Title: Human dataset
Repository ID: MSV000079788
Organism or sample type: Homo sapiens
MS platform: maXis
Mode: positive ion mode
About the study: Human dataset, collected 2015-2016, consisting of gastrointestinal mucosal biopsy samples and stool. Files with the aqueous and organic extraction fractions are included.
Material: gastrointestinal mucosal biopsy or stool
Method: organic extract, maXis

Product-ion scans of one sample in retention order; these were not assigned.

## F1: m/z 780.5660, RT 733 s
146.9844 = 318
184.0773 = 999
185.0794 = 44
575.5126 = 92
576.5151 = 41
597.4963 = 174
598.4995 = 80
721.4912 = 155
722.4931 = 63
780.5649 = 228

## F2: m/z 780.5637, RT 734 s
146.9841 = 712
184.0766 = 999
185.0789 = 28
465.2450 = 35
575.5118 = 226
576.5156 = 62
577.5166 = 27
597.4949 = 438
598.4971 = 146
599.5013 = 33
721.4886 = 336
722.4922 = 147
723.4943 = 42
780.5632 = 422

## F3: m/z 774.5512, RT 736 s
91.0540 = 44
93.0695 = 48
117.0695 = 38
124.9996 = 36
131.0858 = 36
133.0992 = 32
146.9835 = 70
184.0759 = 999
185.0785 = 72
186.0820 = 34
217.2007 = 37
287.2696 = 34
292.3002 = 78
293.3043 = 31
385.2788 = 415
386.2796 = 152
390.2804 = 145
391.2914 = 37
464.3123 = 33
478.3375 = 39
502.3358 = 56
549.2979 = 31
575.5088 = 43
576.5111 = 30
597.4895 = 57
633.5350 = 46
633.5886 = 39
634.5937 = 42

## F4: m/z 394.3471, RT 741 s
121.1039 = 24
131.0885 = 18
134.0957 = 149
135.0978 = 25
137.0982 = 24
139.0087 = 21
154.9687 = 21
177.0038 = 18
184.0715 = 54
186.9783 = 16
199.9517 = 20
218.0340 = 17
231.0914 = 22
236.2400 = 26
259.2086 = 21
265.2776 = 18
282.2214 = 20
284.3157 = 16
293.1377 = 21
307.1910 = 20
308.2406 = 18
311.1404 = 19
317.0729 = 21
322.2579 = 65
323.2598 = 102
338.1207 = 21
361.2979 = 21
394.3467 = 999

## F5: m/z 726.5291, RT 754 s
95.0823 = 97
109.0998 = 62
119.0823 = 79
133.0994 = 113
137.1284 = 68
164.0052 = 80
175.1438 = 92
184.0713 = 94
189.1595 = 50
203.1746 = 140
263.2317 = 72
279.2623 = 86
280.2692 = 51
292.2937 = 55
330.2738 = 63
337.2683 = 999
338.2708 = 333
339.2837 = 221
361.2661 = 541
362.2700 = 138
363.2798 = 64
364.2551 = 123
390.2715 = 172
391.2678 = 69
585.5135 = 210
586.5163 = 83
587.5229 = 51
589.5101 = 106

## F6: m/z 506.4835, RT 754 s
101.0762 = 101
137.0908 = 83
149.1324 = 92
170.1913 = 98
184.0695 = 84
204.1946 = 87
209.1323 = 78
238.2482 = 298
240.7587 = 65
250.2493 = 999
251.0253 = 92
251.2498 = 227
264.2641 = 165
265.2662 = 78
268.2574 = 315
304.2517 = 69
307.2965 = 83
365.2993 = 69
365.3259 = 81
367.2717 = 89
368.2686 = 74
375.4324 = 108
397.3578 = 81
421.2098 = 74
433.2558 = 72
444.4025 = 84
463.3434 = 80
492.0790 = 84

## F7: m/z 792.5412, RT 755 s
119.0828 = 29
124.9948 = 29
146.9787 = 138
149.1326 = 37
184.0703 = 999
185.0726 = 80
185.1273 = 36
186.0755 = 25
267.2579 = 36
269.2677 = 27
280.2658 = 28
310.2969 = 29
339.2806 = 31
341.3015 = 52
342.2982 = 34
355.2968 = 32
605.5364 = 366
606.5430 = 132
607.5430 = 41
623.4843 = 40
624.4922 = 29
651.5208 = 324
651.6025 = 40
652.5236 = 200
653.5289 = 94
729.4666 = 26
730.4767 = 49
789.5471 = 42

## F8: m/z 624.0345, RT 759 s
331.9547 = 27
393.9723 = 32
413.9796 = 30
415.9726 = 24
455.9884 = 35
475.9948 = 37
477.9912 = 55
540.0084 = 139
541.0115 = 31
558.0184 = 49
622.0323 = 999
624.0401 = 28

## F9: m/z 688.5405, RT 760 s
96.0910 = 113
137.1354 = 114
139.1088 = 110
139.1543 = 111
155.0137 = 158
184.0764 = 567
205.1893 = 245
252.2762 = 110
266.2954 = 147
299.2630 = 201
308.3022 = 189
311.2643 = 263
313.2767 = 155
325.2816 = 999
326.2823 = 342
339.2954 = 767
340.3033 = 166
350.2508 = 240
351.2549 = 127
364.2659 = 134
392.3016 = 166
518.4127 = 135
548.5145 = 135
549.4954 = 148
550.5174 = 114
551.5124 = 417
552.5200 = 226
671.5267 = 113

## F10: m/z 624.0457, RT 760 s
331.9597 = 20
351.9653 = 24
393.9790 = 52
413.9853 = 27
415.9799 = 21
455.9955 = 33
476.0025 = 41
477.9992 = 61
540.0172 = 138
541.0161 = 33
558.0266 = 46
622.0424 = 999

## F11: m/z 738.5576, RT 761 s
82.0305 = 30
83.9318 = 29
109.1019 = 31
125.0033 = 39
130.0461 = 36
135.1189 = 43
146.9860 = 54
149.1316 = 49
164.0110 = 89
175.1528 = 30
181.0310 = 32
184.0771 = 999
203.1850 = 58
223.2168 = 30
269.2425 = 30
280.2951 = 32
293.2885 = 52
361.2803 = 174
362.2856 = 52
380.2962 = 30
480.3585 = 34
551.5099 = 58
552.5184 = 36
577.5344 = 32
597.5074 = 33
597.5377 = 38
599.5148 = 60
601.5234 = 30

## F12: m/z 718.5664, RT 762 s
95.0894 = 36
109.1046 = 25
111.1204 = 27
125.0033 = 22
135.1196 = 21
184.0802 = 999
185.0832 = 76
239.2446 = 50
265.2619 = 57
308.3065 = 45
313.2861 = 50
339.3036 = 37
577.5400 = 681
578.5433 = 286
579.5457 = 70
716.5829 = 24

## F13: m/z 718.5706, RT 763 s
95.0895 = 43
109.1062 = 36
121.1058 = 28
123.1212 = 26
125.0053 = 25
135.1227 = 21
137.1392 = 24
149.1396 = 26
184.0816 = 936
185.0845 = 56
239.2473 = 85
247.2537 = 22
265.2650 = 60
282.2912 = 26
308.3093 = 79
313.2852 = 27
339.3054 = 81
577.5445 = 999
578.5489 = 457
579.5499 = 112
716.5891 = 23

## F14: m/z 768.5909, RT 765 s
125.0047 = 32
146.9884 = 23
147.1211 = 26
175.1527 = 27
184.0812 = 999
185.0853 = 73
203.1888 = 23
267.2822 = 22
269.2393 = 22
330.2974 = 40
341.3182 = 120
585.5240 = 22
625.5493 = 22
627.5618 = 168
628.5628 = 130
629.5691 = 40
705.5059 = 27
706.5184 = 27
709.4999 = 23
710.4933 = 21
765.5905 = 25
766.6039 = 29

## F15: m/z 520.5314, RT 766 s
97.1054 = 48
104.1149 = 46
109.0688 = 53
109.1063 = 54
113.0024 = 48
123.1191 = 59
133.0887 = 62
153.0365 = 66
153.1128 = 60
164.9937 = 53
180.1113 = 61
184.0800 = 158
198.8881 = 62
247.1417 = 57
252.2810 = 138
253.2825 = 84
256.2735 = 49
264.2789 = 999
264.3152 = 54
265.2826 = 234
269.3014 = 52
282.2960 = 156
303.3528 = 51
433.3040 = 52
481.3223 = 47
486.0130 = 55
503.5216 = 50
517.4525 = 57

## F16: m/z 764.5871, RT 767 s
109.1054 = 82
121.1092 = 60
125.0055 = 94
146.9881 = 214
184.0813 = 999
185.0832 = 112
193.1330 = 53
239.2467 = 96
247.2500 = 71
265.2583 = 59
279.2853 = 64
287.2450 = 78
313.2842 = 171
339.3021 = 62
341.3207 = 333
342.3190 = 93
352.2982 = 78
387.3123 = 90
560.5480 = 53
577.5446 = 935
578.5475 = 318
579.5488 = 152
580.5562 = 58
627.5623 = 466
705.5140 = 151
706.5183 = 72
707.5158 = 52
764.5896 = 125

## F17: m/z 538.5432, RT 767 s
252.2797 = 155
253.2828 = 32
264.2809 = 999
265.2835 = 209
266.2852 = 25
282.2921 = 185
283.2952 = 38
520.5309 = 39

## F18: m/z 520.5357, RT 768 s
184.0840 = 29
252.2814 = 128
253.2836 = 30
256.2773 = 53
264.2828 = 999
265.2852 = 210
266.2895 = 43
282.2929 = 193
283.2969 = 63
502.5191 = 25

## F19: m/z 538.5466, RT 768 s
252.2815 = 114
264.2830 = 999
265.2858 = 172
282.2939 = 146
283.2968 = 30
520.5352 = 25

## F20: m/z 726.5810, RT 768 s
95.0904 = 111
105.0763 = 110
119.0905 = 164
133.1109 = 137
136.1176 = 94
159.1250 = 89
161.1384 = 140
163.1573 = 111
180.0511 = 113
184.0851 = 87
263.2516 = 103
266.2995 = 295
279.2842 = 267
280.2845 = 125
300.3087 = 87
332.3075 = 103
335.2837 = 166
337.2907 = 535
339.3098 = 125
361.2929 = 224
363.3077 = 999
364.2806 = 293
364.3085 = 280
365.2840 = 106
390.2926 = 184
585.5492 = 153
708.6511 = 99
726.5775 = 123

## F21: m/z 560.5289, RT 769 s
136.1292 = 24
153.0375 = 32
184.0850 = 26
219.1499 = 31
227.2182 = 35
231.1180 = 20
262.2612 = 32
265.1212 = 24
282.2990 = 21
285.2021 = 21
311.3173 = 21
320.2113 = 23
327.1743 = 23
329.9849 = 18
330.3750 = 32
372.3067 = 19
388.2571 = 18
423.2896 = 19
423.6700 = 20
469.1573 = 23
510.0670 = 26
522.6784 = 18
538.6177 = 19
541.2458 = 26
541.3799 = 21
552.3362 = 22
557.5997 = 19
560.5292 = 999

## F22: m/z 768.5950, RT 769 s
111.1229 = 31
117.0778 = 31
119.0934 = 40
123.1225 = 33
125.0050 = 49
127.1535 = 30
131.0936 = 39
184.0835 = 999
185.0855 = 41
189.1384 = 45
199.1604 = 34
203.1954 = 48
267.2809 = 70
269.2492 = 43
310.3220 = 32
330.2947 = 56
331.3006 = 30
341.3200 = 248
342.3258 = 57
361.2847 = 28
421.2921 = 36
528.3563 = 34
582.5150 = 29
627.5646 = 494
627.6482 = 45
628.5696 = 289
630.5853 = 33
765.5799 = 37

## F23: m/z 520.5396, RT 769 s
236.2504 = 30
252.2834 = 130
253.2840 = 49
256.2770 = 31
264.2836 = 999
265.2863 = 278
266.2879 = 32
282.2946 = 148
283.2990 = 50
520.5338 = 24

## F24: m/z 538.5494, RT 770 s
252.2827 = 111
264.2845 = 999
265.2870 = 196
282.2951 = 142
283.2978 = 25
520.5378 = 27

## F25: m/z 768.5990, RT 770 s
95.0885 = 33
105.0755 = 40
121.1106 = 33
124.1260 = 33
125.0060 = 81
129.0823 = 33
139.1287 = 34
146.9869 = 49
163.1599 = 32
175.1800 = 34
184.0829 = 999
185.0840 = 53
189.1802 = 33
204.1926 = 51
227.1998 = 42
267.2827 = 45
285.2972 = 32
333.2260 = 32
341.3242 = 208
342.3244 = 42
578.5690 = 36
625.8448 = 32
627.5668 = 350
628.5679 = 185
629.5748 = 56
705.5159 = 38
765.5792 = 39
766.6089 = 36

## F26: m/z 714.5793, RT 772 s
97.1090 = 75
107.0892 = 90
109.1047 = 129
123.1215 = 77
135.1225 = 132
154.0626 = 70
180.0542 = 69
184.0827 = 745
185.0856 = 73
193.0795 = 71
239.2451 = 114
247.2544 = 119
263.2556 = 74
293.3014 = 107
297.2961 = 74
308.3184 = 110
313.2889 = 76
325.2876 = 148
325.3191 = 91
337.2927 = 578
338.2969 = 83
350.2713 = 74
351.3112 = 75
378.3018 = 132
449.8738 = 81
471.3355 = 75
573.5513 = 71
577.5494 = 999

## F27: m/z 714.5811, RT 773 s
95.0906 = 177
111.1202 = 72
139.1193 = 77
155.1553 = 69
161.1396 = 86
166.1002 = 86
181.1684 = 78
184.0853 = 523
247.2483 = 106
251.0910 = 87
265.2679 = 68
276.9353 = 71
280.3122 = 122
294.3118 = 72
306.3267 = 72
308.3140 = 156
337.2913 = 705
337.3571 = 87
338.2923 = 169
338.3363 = 79
339.3077 = 86
378.3022 = 185
522.2216 = 69
563.4470 = 79
577.5498 = 999
578.5501 = 93
711.4695 = 98
712.4633 = 73

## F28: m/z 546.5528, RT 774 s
101.0746 = 112
103.1404 = 112
171.1306 = 103
210.1922 = 103
223.1471 = 103
241.1030 = 99
250.2677 = 156
262.2680 = 999
263.2706 = 226
263.3059 = 110
264.2893 = 153
265.2319 = 151
265.2675 = 81
280.2761 = 166
281.2822 = 79
305.1688 = 81
314.2183 = 85
331.2399 = 81
341.2700 = 103
411.9896 = 83
433.4732 = 120
455.9994 = 97
494.0320 = 123
495.2724 = 83
508.3817 = 120
543.4136 = 121
544.2852 = 92
544.4512 = 88

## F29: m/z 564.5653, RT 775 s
250.2658 = 129
251.2670 = 41
252.2827 = 32
262.2669 = 999
263.2700 = 213
264.2812 = 123
265.2861 = 29
280.2781 = 210
281.2853 = 40
282.2974 = 24
284.3134 = 28
528.5429 = 26
546.5558 = 43

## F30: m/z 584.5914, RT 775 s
58.8880 = 176
117.1013 = 143
151.1184 = 132
189.1717 = 154
238.0938 = 139
247.2500 = 145
254.2631 = 185
264.2799 = 849
265.2728 = 252
267.1258 = 130
270.3004 = 215
282.2924 = 999
283.2952 = 282
284.0424 = 141
284.3077 = 126
284.7934 = 135
290.0370 = 141
300.3043 = 625
318.3181 = 189
319.3245 = 148
354.9932 = 139
423.3111 = 132
477.0273 = 130
548.5826 = 145
549.5633 = 397
566.5755 = 667
568.5991 = 174
584.5862 = 139

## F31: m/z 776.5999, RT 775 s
105.0815 = 79
109.1050 = 76
117.0760 = 169
119.0919 = 101
123.0563 = 76
125.0066 = 98
161.1453 = 98
163.1186 = 80
184.0833 = 999
185.0852 = 134
186.0840 = 133
232.2078 = 86
291.2332 = 77
294.3350 = 93
301.9756 = 83
305.2904 = 86
339.2469 = 99
374.3202 = 80
385.2957 = 570
386.2969 = 152
392.3158 = 267
635.5796 = 99
721.5272 = 87
733.5803 = 93
773.5558 = 80
773.6361 = 77
774.4324 = 79
774.6408 = 77

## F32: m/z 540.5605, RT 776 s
95.0898 = 78
102.0948 = 38
109.1066 = 46
239.2471 = 33
240.2810 = 56
252.2825 = 126
254.2974 = 64
256.2767 = 555
257.2779 = 138
264.2817 = 999
265.2855 = 187
266.2969 = 465
267.2999 = 62
282.2932 = 196
283.2971 = 53
284.3086 = 689
285.3126 = 83
296.3187 = 38
302.3210 = 88
303.3229 = 45
504.5401 = 82
505.5542 = 38
521.5436 = 36
522.5497 = 795
522.6064 = 48
522.6380 = 35
523.5505 = 296
524.5508 = 54

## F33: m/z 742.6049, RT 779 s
125.0050 = 67
149.1374 = 47
184.0817 = 999
185.0841 = 110
249.2710 = 21
263.2495 = 26
265.1970 = 23
265.2723 = 31
267.2813 = 27
325.3015 = 22
603.5609 = 250
604.5669 = 65
664.0585 = 21
742.6112 = 95

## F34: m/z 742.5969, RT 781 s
95.0891 = 26
112.1214 = 22
121.1054 = 30
125.0055 = 32
147.1197 = 26
166.0732 = 27
175.1521 = 23
184.0796 = 999
185.0816 = 72
186.0792 = 29
215.1823 = 22
239.1615 = 27
239.2462 = 32
263.2549 = 24
267.2840 = 40
280.2697 = 23
306.2895 = 57
337.2845 = 31
446.2997 = 23
481.3555 = 36
502.3868 = 25
573.3619 = 27
603.4236 = 25
603.5519 = 433
603.6427 = 24
604.5552 = 137
605.5655 = 34
742.5991 = 64

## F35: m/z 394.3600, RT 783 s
113.0622 = 86
121.0682 = 106
134.0980 = 173
143.0043 = 72
150.0297 = 87
155.0204 = 106
157.1064 = 70
163.1125 = 91
175.1259 = 96
186.0257 = 121
197.1010 = 79
207.1010 = 70
209.1399 = 115
211.1224 = 74
215.9120 = 97
227.1089 = 79
229.1354 = 101
255.1299 = 87
273.1969 = 115
299.1638 = 106
305.3358 = 82
311.2271 = 84
322.2679 = 110
338.1639 = 74
351.2612 = 72
355.2363 = 82
380.2812 = 79
394.3584 = 999

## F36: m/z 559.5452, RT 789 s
62.0489 = 22
138.1523 = 41
167.0953 = 28
208.1107 = 27
236.2477 = 27
248.3137 = 23
261.9752 = 25
266.2621 = 23
287.2034 = 25
290.1281 = 23
328.8525 = 24
345.3034 = 26
347.3676 = 25
358.3038 = 24
383.2993 = 23
405.8992 = 32
426.8722 = 21
444.3209 = 41
462.1875 = 25
467.1365 = 25
476.3498 = 38
491.2853 = 24
513.4494 = 24
537.5487 = 23
557.3870 = 22
557.4645 = 25
557.5212 = 66
559.5445 = 999

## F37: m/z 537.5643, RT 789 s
107.0878 = 38
125.1377 = 35
169.0280 = 32
186.0919 = 32
235.1033 = 34
254.2692 = 38
264.2851 = 292
265.2510 = 32
276.1809 = 31
280.8884 = 35
281.3108 = 216
282.2949 = 999
283.2972 = 286
283.3242 = 71
283.3558 = 46
284.3030 = 52
285.2077 = 37
299.3210 = 259
299.3659 = 31
301.3032 = 36
327.3475 = 33
463.3634 = 31
478.2867 = 34
490.3473 = 34
519.5323 = 36
522.5516 = 34
535.3471 = 105
537.5664 = 73

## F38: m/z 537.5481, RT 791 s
96.0718 = 30
107.1135 = 30
111.1209 = 37
150.0333 = 30
173.0839 = 29
221.8535 = 33
252.2759 = 30
253.2738 = 40
254.2562 = 36
264.2733 = 158
265.2850 = 44
266.2867 = 36
275.2058 = 29
280.2709 = 35
281.3029 = 234
282.2858 = 999
282.8893 = 38
283.2896 = 290
284.2941 = 65
291.8489 = 30
299.3123 = 177
300.3107 = 44
302.9240 = 33
310.3148 = 32
323.2473 = 35
327.3523 = 30
535.3334 = 48
535.4519 = 35

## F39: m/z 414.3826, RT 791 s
119.0959 = 49
142.1273 = 64
157.0969 = 71
172.1205 = 51
183.1776 = 69
192.9632 = 53
198.7717 = 62
204.1861 = 52
217.0918 = 59
225.0954 = 79
228.9440 = 58
301.1552 = 72
329.1422 = 51
329.3044 = 56
332.7006 = 53
336.1864 = 52
358.3121 = 50
368.1593 = 67
369.2514 = 50
375.1862 = 60
383.3971 = 49
384.3629 = 53
398.3458 = 51
411.3116 = 47
411.4447 = 49
411.4827 = 72
412.4816 = 71
414.3831 = 999

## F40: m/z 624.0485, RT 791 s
289.9493 = 21
331.9607 = 29
393.9800 = 38
413.9859 = 31
415.9808 = 33
455.9974 = 30
476.0058 = 34
477.9991 = 76
540.0170 = 138
541.0197 = 25
558.0286 = 49
622.0439 = 999
624.0459 = 43

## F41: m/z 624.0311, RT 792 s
331.9501 = 21
393.9679 = 34
413.9781 = 22
455.9868 = 31
475.9919 = 37
477.9863 = 51
540.0059 = 123
558.0145 = 60
622.0280 = 999
624.0314 = 23

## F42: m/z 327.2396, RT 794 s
50.0206 = 101
98.9639 = 123
103.0795 = 99
121.1031 = 129
132.0705 = 120
135.9432 = 107
149.1397 = 123
164.9351 = 156
165.0781 = 112
165.1196 = 151
171.1501 = 114
171.1787 = 118
186.1448 = 136
186.2278 = 105
218.1666 = 107
233.0422 = 123
237.1660 = 121
238.8926 = 99
241.1469 = 94
242.1573 = 94
245.8897 = 97
256.2657 = 206
261.0500 = 97
282.1729 = 101
283.2893 = 109
310.0880 = 107
325.2145 = 94
327.2387 = 999

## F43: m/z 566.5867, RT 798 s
121.1089 = 47
123.1278 = 34
136.1329 = 37
159.0329 = 35
162.9194 = 35
171.9339 = 32
192.1898 = 32
217.1382 = 35
224.2509 = 80
236.2070 = 32
236.2508 = 260
237.2578 = 116
238.2737 = 36
252.2832 = 130
253.2951 = 49
254.2617 = 51
264.2854 = 999
265.2885 = 198
266.2909 = 33
281.2075 = 33
282.2963 = 227
283.2990 = 96
284.3113 = 35
292.3152 = 39
530.5642 = 68
531.5604 = 38
548.5739 = 115
549.5829 = 46

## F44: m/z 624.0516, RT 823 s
125.9924 = 22
247.9383 = 22
269.9433 = 24
270.9930 = 20
289.9503 = 29
329.9710 = 27
331.9627 = 31
351.9776 = 26
352.9579 = 26
393.9798 = 48
413.9841 = 38
415.9836 = 35
455.9991 = 38
458.0014 = 21
476.0046 = 45
478.0039 = 79
540.0251 = 182
540.1065 = 23
541.0230 = 44
558.0336 = 32
622.0481 = 999
624.0560 = 23

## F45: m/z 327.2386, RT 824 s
93.0686 = 129
103.0856 = 135
115.9646 = 98
133.0410 = 125
133.9758 = 114
157.1062 = 129
165.1165 = 189
186.2281 = 91
189.1701 = 112
191.1794 = 110
205.1687 = 123
219.8906 = 108
220.8792 = 123
221.8789 = 98
230.1474 = 139
231.1224 = 108
235.9188 = 139
246.8882 = 137
255.1900 = 93
261.8987 = 120
262.9001 = 114
272.1496 = 147
281.1622 = 93
283.1656 = 116
295.2022 = 123
310.2282 = 116
325.2249 = 324
327.2394 = 999

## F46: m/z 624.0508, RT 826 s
90.1066 = 20
191.9671 = 24
225.9434 = 22
248.9255 = 21
269.9429 = 41
290.0117 = 26
331.9691 = 25
333.9620 = 31
349.9765 = 27
351.9700 = 47
352.9549 = 26
393.9814 = 81
413.9881 = 45
415.9829 = 57
456.0005 = 75
457.9901 = 20
476.0050 = 37
477.9282 = 23
478.0008 = 102
540.0245 = 191
558.0325 = 57
559.0296 = 20
622.0482 = 999
622.1306 = 23
624.0481 = 48

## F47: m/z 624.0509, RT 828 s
186.9668 = 21
289.9532 = 30
291.9503 = 26
331.9669 = 22
353.9617 = 24
391.9953 = 21
393.9791 = 45
395.9732 = 21
415.9858 = 30
456.0006 = 39
457.9977 = 26
476.0041 = 38
478.0017 = 78
540.0178 = 200
541.0269 = 31
558.0374 = 78
622.0471 = 999
624.0534 = 54

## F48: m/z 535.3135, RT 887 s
110.0312 = 92
123.1111 = 101
182.9652 = 103
195.1200 = 63
234.0755 = 79
264.2647 = 99
266.1584 = 76
271.1157 = 76
273.7909 = 65
336.7953 = 97
355.1543 = 78
399.2737 = 69
403.1512 = 61
413.6797 = 56
439.2168 = 99
447.3020 = 124
476.3239 = 61
492.4355 = 67
529.1368 = 105
532.3561 = 63
532.4340 = 85
533.3155 = 67
533.3701 = 70
533.4889 = 74
535.3143 = 999

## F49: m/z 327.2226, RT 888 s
119.0819 = 96
134.0608 = 73
134.0815 = 72
149.1174 = 79
158.9771 = 70
170.9982 = 82
175.0903 = 107
183.0886 = 79
186.2137 = 96
187.1126 = 77
214.2476 = 80
220.8351 = 82
220.9060 = 75
230.8585 = 70
231.0952 = 75
232.8511 = 79
232.8723 = 118
233.8987 = 99
234.8928 = 89
237.8919 = 83
238.8751 = 147
244.8836 = 100
245.8769 = 73
249.0758 = 77
254.1552 = 80
310.1384 = 79
325.2117 = 247
327.2219 = 999

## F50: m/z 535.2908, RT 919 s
137.0875 = 58
174.9995 = 77
204.9140 = 91
228.0927 = 141
239.0893 = 88
241.1125 = 79
243.1139 = 53
280.2244 = 107
284.7880 = 58
287.0904 = 77
367.2014 = 56
369.2267 = 69
376.4344 = 79
380.1651 = 86
401.1065 = 83
419.2286 = 83
433.2008 = 97
449.1920 = 95
453.0446 = 65
468.1544 = 100
487.3128 = 67
494.5531 = 93
525.8109 = 56
533.3173 = 84
533.3536 = 76
535.2895 = 999

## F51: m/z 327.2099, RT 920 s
112.9798 = 88
115.9501 = 104
116.9674 = 162
130.9507 = 94
147.1085 = 83
170.1970 = 100
186.2171 = 80
189.0106 = 92
192.8610 = 142
194.8531 = 80
201.1102 = 83
215.8765 = 100
230.8509 = 131
230.8809 = 106
233.8909 = 115
235.8781 = 100
238.8676 = 83
243.8690 = 204
245.8678 = 82
246.1789 = 88
248.1069 = 100
261.8778 = 125
263.8663 = 80
265.1432 = 95
281.1697 = 104
281.7766 = 83
325.1935 = 280
327.2077 = 999
